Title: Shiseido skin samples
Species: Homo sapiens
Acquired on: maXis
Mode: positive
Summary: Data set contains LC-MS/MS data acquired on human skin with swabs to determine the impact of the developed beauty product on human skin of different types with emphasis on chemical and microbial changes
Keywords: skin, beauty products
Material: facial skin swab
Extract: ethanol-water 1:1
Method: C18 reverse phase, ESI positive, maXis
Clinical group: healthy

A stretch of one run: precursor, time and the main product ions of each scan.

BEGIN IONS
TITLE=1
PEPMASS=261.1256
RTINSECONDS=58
90.903 10
156.089 9
184.882 8
191.056 8
233.075 7
237.061 13
239.932 10
259.110 13
259.147 10
261.129 100
END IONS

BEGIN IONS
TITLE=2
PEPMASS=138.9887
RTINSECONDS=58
84.960 50
102.971 100
118.043 21
120.981 59
138.991 90
END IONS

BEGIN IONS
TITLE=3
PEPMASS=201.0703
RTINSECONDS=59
158.968 7
164.973 8
177.975 5
182.979 2
183.059 4
184.970 15
201.072 100
END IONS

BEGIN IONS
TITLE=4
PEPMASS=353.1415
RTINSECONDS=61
115.007 20
175.030 19
191.056 37
210.068 21
219.055 43
237.066 100
255.046 23
263.081 28
307.099 55
307.144 72
END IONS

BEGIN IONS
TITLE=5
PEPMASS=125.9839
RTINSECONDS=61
84.074 38
84.959 35
88.951 61
99.002 83
106.991 100
END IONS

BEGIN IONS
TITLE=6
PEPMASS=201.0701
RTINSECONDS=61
130.940 8
143.997 2
156.098 5
174.985 9
177.973 6
184.966 10
197.000 10
201.073 100
END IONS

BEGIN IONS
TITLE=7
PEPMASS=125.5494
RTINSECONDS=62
84.961 30
106.987 19
108.962 30
109.061 23
114.043 100
END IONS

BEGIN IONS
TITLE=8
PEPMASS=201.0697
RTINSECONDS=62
182.985 7
184.969 7
199.060 9
201.071 100
END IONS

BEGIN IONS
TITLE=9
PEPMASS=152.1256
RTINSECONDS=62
107.072 45
117.845 4
125.001 25
134.994 27
135.103 100
END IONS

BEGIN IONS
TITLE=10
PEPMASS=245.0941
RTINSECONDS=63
203.913 100
204.010 36
217.983 60
223.046 43
227.038 58
END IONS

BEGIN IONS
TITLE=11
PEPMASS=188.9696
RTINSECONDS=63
84.953 18
134.935 26
145.991 36
146.064 36
162.007 72
170.961 21
170.986 29
171.963 26
176.101 46
188.970 100
END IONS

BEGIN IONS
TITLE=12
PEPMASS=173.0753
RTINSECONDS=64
140.945 17
154.071 27
156.141 8
173.076 100
END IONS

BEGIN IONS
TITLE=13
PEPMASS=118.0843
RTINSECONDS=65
115.503 22
118.086 100
END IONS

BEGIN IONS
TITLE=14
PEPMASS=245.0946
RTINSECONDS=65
205.201 100
235.082 22
END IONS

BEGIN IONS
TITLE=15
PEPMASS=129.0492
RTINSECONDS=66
99.240 3
114.041 9
116.548 26
116.927 16
125.550 23
129.052 100
END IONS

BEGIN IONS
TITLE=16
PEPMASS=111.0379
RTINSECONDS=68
79.017 76
88.021 46
91.025 75
97.026 100
108.021 80
END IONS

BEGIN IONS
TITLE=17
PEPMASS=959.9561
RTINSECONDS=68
422.471 7
501.753 7
639.809 7
650.735 14
653.905 10
682.666 7
695.237 21
753.647 11
860.699 8
959.966 100
END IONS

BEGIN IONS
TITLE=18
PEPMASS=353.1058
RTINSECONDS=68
158.024 10
219.053 18
237.071 9
254.874 8
263.087 12
263.113 10
274.899 11
307.105 100
308.113 21
308.189 6
END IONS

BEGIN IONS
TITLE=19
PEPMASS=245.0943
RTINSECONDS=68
183.109 4
184.992 12
221.981 4
223.102 12
245.097 100
END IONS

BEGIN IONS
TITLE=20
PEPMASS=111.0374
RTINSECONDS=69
79.019 92
88.022 100
96.009 38
99.013 49
99.861 8
106.028 15
END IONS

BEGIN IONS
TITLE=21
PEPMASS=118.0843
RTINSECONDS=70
97.851 5
118.085 100
END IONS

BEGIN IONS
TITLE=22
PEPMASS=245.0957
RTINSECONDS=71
183.119 13
245.099 100
END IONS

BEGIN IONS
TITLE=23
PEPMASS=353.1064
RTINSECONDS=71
219.053 22
237.062 21
254.830 14
263.077 33
265.025 17
307.107 100
308.107 37
309.116 14
314.924 14
344.937 20
END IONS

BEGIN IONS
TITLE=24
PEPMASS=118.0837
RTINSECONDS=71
115.502 23
118.085 100
END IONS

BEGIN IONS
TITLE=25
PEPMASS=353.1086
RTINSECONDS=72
163.023 24
219.057 21
234.074 22
263.079 25
279.921 30
307.108 100
316.872 23
332.879 21
339.043 29
351.193 35
END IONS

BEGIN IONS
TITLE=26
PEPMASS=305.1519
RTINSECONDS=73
145.014 20
173.048 21
209.071 29
245.077 25
286.925 10
287.181 18
289.263 14
305.149 100
END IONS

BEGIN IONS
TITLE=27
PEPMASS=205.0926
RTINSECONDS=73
119.066 7
139.961 6
146.058 17
170.125 8
171.069 6
182.017 6
188.070 100
188.975 14
189.071 10
205.090 28
END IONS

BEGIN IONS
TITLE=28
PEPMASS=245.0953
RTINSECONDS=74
183.946 90
185.040 16
220.771 34
220.915 100
220.954 63
228.140 69
END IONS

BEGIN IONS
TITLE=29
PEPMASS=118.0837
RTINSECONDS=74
118.089 100
END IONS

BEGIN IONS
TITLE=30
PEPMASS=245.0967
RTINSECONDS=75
191.914 21
194.904 8
199.925 19
203.070 17
216.036 4
245.099 100
END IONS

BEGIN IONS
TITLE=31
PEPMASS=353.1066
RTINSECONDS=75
219.038 13
234.950 19
263.082 48
281.101 23
282.905 14
307.075 16
307.105 100
308.120 20
331.894 14
340.943 16
END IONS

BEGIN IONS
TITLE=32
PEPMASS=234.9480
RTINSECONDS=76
134.012 32
151.031 41
187.021 36
191.058 25
191.947 35
195.996 28
207.055 48
216.936 28
234.950 100
END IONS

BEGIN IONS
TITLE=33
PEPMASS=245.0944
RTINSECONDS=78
182.989 91
198.955 87
203.078 100
210.990 20
216.126 73
222.072 48
229.215 73
END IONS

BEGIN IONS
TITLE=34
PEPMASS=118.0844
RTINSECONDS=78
117.053 36
117.090 34
118.030 68
118.088 100
END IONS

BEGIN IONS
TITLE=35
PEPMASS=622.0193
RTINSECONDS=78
234.910 48
287.944 48
309.944 85
397.881 52
446.855 50
464.850 44
477.815 100
540.011 48
552.427 83
558.065 54
END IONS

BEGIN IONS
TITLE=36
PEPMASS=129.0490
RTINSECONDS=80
83.085 20
129.048 100
END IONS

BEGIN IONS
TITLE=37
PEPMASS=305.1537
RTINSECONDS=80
169.971 5
206.881 21
209.069 33
211.066 15
261.022 15
263.897 19
305.156 100
END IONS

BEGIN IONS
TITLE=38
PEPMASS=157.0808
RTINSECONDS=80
84.964 3
119.957 3
120.981 4
138.990 3
152.953 2
157.082 100
END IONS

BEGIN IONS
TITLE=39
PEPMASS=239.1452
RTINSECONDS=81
89.059 17
108.073 7
133.094 13
134.096 20
177.112 15
188.920 7
195.133 17
224.120 11
237.066 12
239.146 100
END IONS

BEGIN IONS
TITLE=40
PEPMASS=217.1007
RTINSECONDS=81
157.048 40
157.084 100
174.968 54
180.944 39
195.997 14
197.972 44
198.936 39
200.005 40
END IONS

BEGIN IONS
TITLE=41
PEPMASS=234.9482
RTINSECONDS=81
134.944 40
175.090 38
189.057 34
191.058 49
207.054 100
208.033 41
209.074 42
END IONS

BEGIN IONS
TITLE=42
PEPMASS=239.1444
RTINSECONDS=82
89.059 75
133.084 89
195.120 100
201.945 61
210.067 37
211.067 44
END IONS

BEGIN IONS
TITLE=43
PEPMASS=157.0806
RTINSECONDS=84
116.001 39
120.979 100
124.975 44
129.978 42
138.990 84
141.054 18
141.087 45
END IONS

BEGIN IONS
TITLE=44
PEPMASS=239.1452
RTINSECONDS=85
89.061 26
133.083 55
146.097 4
177.112 6
178.109 9
195.117 8
203.925 8
209.026 7
223.112 7
239.148 100
END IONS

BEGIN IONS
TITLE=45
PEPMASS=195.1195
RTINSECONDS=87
89.058 26
90.062 12
151.094 15
158.966 27
159.968 13
175.993 12
176.979 100
179.128 12
END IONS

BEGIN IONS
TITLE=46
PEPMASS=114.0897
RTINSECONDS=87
97.063 12
114.091 100
END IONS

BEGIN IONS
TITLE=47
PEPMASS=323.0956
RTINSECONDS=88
205.044 17
207.060 20
223.024 12
233.070 33
234.069 18
246.863 13
251.055 16
277.092 100
295.106 37
323.099 16
END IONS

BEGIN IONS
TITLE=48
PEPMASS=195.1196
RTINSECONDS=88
89.060 21
108.957 22
133.086 16
138.066 16
151.092 21
174.969 23
175.955 21
176.985 59
183.125 23
195.122 100
END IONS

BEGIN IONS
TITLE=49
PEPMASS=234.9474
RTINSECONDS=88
100.992 31
115.005 26
192.943 26
207.062 32
209.028 26
216.049 27
216.944 35
219.048 28
219.125 31
234.950 100
END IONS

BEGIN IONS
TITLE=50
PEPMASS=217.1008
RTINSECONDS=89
157.083 7
192.985 10
210.976 2
211.010 2
217.104 100
END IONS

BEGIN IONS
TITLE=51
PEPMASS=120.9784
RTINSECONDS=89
84.959 100
84.986 8
101.952 10
102.010 8
102.970 26
111.041 13
120.979 31
END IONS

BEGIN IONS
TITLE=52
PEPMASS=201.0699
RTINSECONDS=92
159.969 1
160.969 3
168.965 4
173.077 11
182.981 6
183.987 8
184.962 18
185.043 4
201.073 100
END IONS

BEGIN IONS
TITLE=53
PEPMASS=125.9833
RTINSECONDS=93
78.998 40
84.959 100
88.952 33
99.000 63
109.131 9
125.981 51
END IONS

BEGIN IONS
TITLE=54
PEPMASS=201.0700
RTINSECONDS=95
181.993 9
182.979 1
184.974 9
186.967 8
194.991 9
201.071 100
END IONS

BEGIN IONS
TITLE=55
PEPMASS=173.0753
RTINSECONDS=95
124.972 12
132.098 4
133.978 5
134.938 6
156.965 6
173.079 100
END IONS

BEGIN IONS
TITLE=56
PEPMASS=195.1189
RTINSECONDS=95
89.056 16
102.968 9
118.045 16
133.089 16
151.098 11
158.963 11
171.952 14
176.980 55
179.088 12
195.120 100
END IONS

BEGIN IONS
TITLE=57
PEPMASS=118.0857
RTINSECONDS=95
117.070 6
118.085 100
END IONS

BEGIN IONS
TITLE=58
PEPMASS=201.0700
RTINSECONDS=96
174.986 6
182.987 11
183.981 8
193.944 11
201.073 100
END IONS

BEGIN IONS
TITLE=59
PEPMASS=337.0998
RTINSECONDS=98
252.883 62
284.881 70
297.899 100
299.863 82
308.896 45
310.910 65
335.229 65
END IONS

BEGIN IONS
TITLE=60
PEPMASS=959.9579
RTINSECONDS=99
498.488 41
519.057 14
625.722 100
751.756 30
820.703 55
855.156 40
890.584 53
916.764 28
921.285 43
957.970 98
END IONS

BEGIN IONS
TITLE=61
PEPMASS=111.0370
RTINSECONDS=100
79.018 55
97.025 100
97.113 10
109.038 83
END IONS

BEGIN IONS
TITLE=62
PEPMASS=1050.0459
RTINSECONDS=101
127.082 12
129.052 100
130.055 13
514.888 11
824.618 10
838.659 14
840.647 14
897.302 11
962.592 15
1021.555 11
END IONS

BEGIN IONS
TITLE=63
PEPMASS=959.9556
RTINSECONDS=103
565.963 8
566.934 5
636.647 12
673.728 8
683.318 5
781.224 7
794.698 5
878.109 8
958.025 6
959.969 100
END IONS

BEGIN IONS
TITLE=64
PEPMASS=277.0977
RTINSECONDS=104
180.950 95
194.908 52
215.132 50
233.124 52
235.952 65
237.146 100
249.943 63
251.082 52
260.917 73
274.942 68
END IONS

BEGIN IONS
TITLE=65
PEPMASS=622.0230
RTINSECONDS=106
285.970 14
336.944 9
359.248 11
394.971 13
413.790 13
427.882 10
543.737 10
557.923 9
578.749 12
622.027 100
END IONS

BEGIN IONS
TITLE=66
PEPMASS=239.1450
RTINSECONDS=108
89.060 66
107.070 7
133.085 100
151.094 9
177.112 35
178.112 9
195.121 10
196.125 4
END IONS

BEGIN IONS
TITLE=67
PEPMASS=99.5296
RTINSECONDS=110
80.992 100
88.024 98
90.525 90
END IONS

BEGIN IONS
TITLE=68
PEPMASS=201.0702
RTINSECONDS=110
97.969 7
105.035 14
159.966 7
174.983 7
176.977 7
183.019 11
184.969 13
194.992 11
198.017 10
201.074 100
END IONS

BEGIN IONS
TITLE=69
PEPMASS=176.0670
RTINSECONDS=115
106.963 18
116.972 10
125.002 15
132.041 10
138.965 11
154.055 16
157.081 12
158.000 16
158.966 11
176.067 100
END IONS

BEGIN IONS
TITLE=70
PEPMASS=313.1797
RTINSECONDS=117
89.060 26
107.073 22
133.087 62
133.108 23
145.085 64
163.094 29
260.897 22
276.899 44
294.912 30
313.184 100
END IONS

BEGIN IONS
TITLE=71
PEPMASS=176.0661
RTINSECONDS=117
124.998 14
128.016 12
131.971 15
132.042 20
141.955 12
145.060 4
156.974 14
158.973 19
159.966 15
176.066 100
END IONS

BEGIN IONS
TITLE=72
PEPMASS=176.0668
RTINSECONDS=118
123.035 4
149.012 5
154.039 6
154.059 15
155.055 8
156.974 5
157.964 4
157.986 7
163.024 3
176.070 100
END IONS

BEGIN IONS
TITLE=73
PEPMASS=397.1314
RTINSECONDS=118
219.052 7
263.078 21
289.090 12
307.108 19
351.130 100
351.176 9
352.137 18
353.137 11
355.388 8
362.226 8
END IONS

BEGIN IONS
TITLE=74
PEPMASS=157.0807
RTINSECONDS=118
112.082 22
124.970 16
125.009 12
133.976 39
139.072 9
142.983 16
157.082 100
END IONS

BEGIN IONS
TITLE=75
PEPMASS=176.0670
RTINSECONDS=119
106.988 2
125.001 3
126.112 3
132.040 6
133.979 4
134.057 4
138.960 2
154.055 14
159.980 3
176.069 100
END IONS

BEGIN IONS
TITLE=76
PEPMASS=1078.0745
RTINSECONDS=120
157.045 12
157.085 100
157.154 7
158.086 21
159.082 8
774.727 7
784.202 9
835.696 10
846.794 7
END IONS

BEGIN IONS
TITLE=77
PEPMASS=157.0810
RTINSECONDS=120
97.956 12
102.971 11
105.032 9
115.968 4
120.982 9
143.014 7
157.082 100
END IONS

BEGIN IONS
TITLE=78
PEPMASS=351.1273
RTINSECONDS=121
234.861 38
241.923 48
247.922 55
290.028 29
298.106 24
307.107 73
313.210 30
329.036 15
334.307 33
349.184 100
END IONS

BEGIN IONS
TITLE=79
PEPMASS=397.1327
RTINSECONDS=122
219.053 10
220.055 6
224.999 5
263.077 8
307.105 10
333.119 4
351.131 100
351.178 6
352.141 16
352.905 4
END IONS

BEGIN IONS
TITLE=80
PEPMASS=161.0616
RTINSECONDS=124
82.984 2
84.958 3
125.988 4
126.041 8
131.976 2
139.051 16
143.996 2
148.054 7
149.053 2
161.063 100
END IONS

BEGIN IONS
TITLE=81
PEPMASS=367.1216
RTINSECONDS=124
233.067 20
277.095 13
321.122 100
322.124 11
367.127 6
END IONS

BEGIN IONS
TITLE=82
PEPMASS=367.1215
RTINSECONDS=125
189.044 6
207.053 4
233.070 15
251.079 6
259.086 8
277.094 18
321.121 100
322.121 14
323.132 4
END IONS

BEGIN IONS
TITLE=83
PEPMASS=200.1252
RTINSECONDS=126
95.085 8
146.959 7
154.124 65
155.041 3
156.118 4
176.979 9
182.120 10
190.042 10
200.128 100
END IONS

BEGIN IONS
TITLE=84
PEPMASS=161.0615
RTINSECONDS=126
102.968 2
117.038 7
125.983 3
125.996 3
126.045 11
138.045 3
139.051 24
143.996 2
145.014 4
161.063 100
END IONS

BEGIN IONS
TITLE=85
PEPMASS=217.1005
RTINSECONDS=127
111.043 10
157.017 12
161.119 13
170.984 7
174.972 7
175.977 8
188.971 7
191.059 13
201.230 8
217.103 100
END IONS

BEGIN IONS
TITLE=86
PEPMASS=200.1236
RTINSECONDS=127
84.961 13
95.085 11
112.115 16
130.973 15
140.106 14
141.957 11
154.120 100
176.977 14
182.966 14
200.127 29
END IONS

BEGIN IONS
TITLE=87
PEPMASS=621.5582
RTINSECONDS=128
161.064 100
189.940 16
245.934 15
274.938 15
392.907 16
448.357 16
496.396 14
527.323 14
563.799 18
598.648 15
END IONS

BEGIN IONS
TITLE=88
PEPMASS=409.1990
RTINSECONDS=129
76.041 4
229.002 4
237.125 10
283.172 6
311.979 5
316.844 6
332.998 7
339.211 4
352.830 6
409.204 100
END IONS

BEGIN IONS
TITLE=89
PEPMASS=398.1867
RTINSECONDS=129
110.070 7
280.917 8
294.937 7
308.194 11
309.183 8
310.930 11
313.079 6
352.186 26
372.839 7
398.192 100
END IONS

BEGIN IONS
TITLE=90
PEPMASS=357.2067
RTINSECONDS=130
101.058 8
133.084 23
145.085 16
195.122 14
239.037 12
251.149 8
288.917 8
301.898 8
341.360 9
357.210 100
END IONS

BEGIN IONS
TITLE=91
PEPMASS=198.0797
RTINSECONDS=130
132.042 5
138.992 6
149.014 5
154.057 24
170.968 6
176.069 38
176.981 6
181.120 5
189.040 8
198.081 100
END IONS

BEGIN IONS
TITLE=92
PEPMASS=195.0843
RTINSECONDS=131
89.057 4
133.087 3
138.066 25
158.971 7
164.029 3
176.935 3
176.975 9
176.999 3
179.090 2
195.086 100
END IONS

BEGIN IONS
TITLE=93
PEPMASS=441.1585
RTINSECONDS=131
219.051 8
307.102 5
308.117 7
339.292 4
351.124 12
395.159 100
395.202 9
396.164 13
397.161 7
439.222 4
END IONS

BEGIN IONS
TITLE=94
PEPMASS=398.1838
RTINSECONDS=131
232.928 78
239.134 83
270.175 72
273.102 64
273.881 95
331.215 72
359.241 100
360.903 66
369.911 72
388.017 84
END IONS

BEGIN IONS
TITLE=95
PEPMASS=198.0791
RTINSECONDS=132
113.039 4
131.037 4
141.051 5
145.013 4
154.055 12
175.000 4
176.068 28
176.983 4
178.977 4
198.081 100
END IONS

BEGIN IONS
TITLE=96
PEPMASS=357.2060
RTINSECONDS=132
89.059 15
101.060 22
133.084 23
145.085 21
151.097 10
163.098 11
177.109 9
195.120 16
207.121 12
357.209 100
END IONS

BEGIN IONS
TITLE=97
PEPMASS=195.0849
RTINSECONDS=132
105.043 10
133.085 16
135.045 8
136.043 6
151.097 8
152.974 7
158.972 23
176.981 18
179.176 7
195.088 100
END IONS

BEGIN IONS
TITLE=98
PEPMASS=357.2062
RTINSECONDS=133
89.057 17
133.085 44
145.084 17
151.098 9
177.112 13
189.109 9
195.120 13
198.083 6
207.122 8
357.211 100
END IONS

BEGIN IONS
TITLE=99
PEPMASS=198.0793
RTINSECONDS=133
119.089 3
132.041 3
154.056 11
174.984 4
175.037 3
176.068 13
180.099 3
187.031 3
189.042 4
198.081 100
END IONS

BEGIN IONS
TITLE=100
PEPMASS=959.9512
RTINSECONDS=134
157.078 9
389.096 8
532.774 11
605.504 13
673.886 8
784.302 10
790.989 10
943.989 8
958.031 11
959.964 100
END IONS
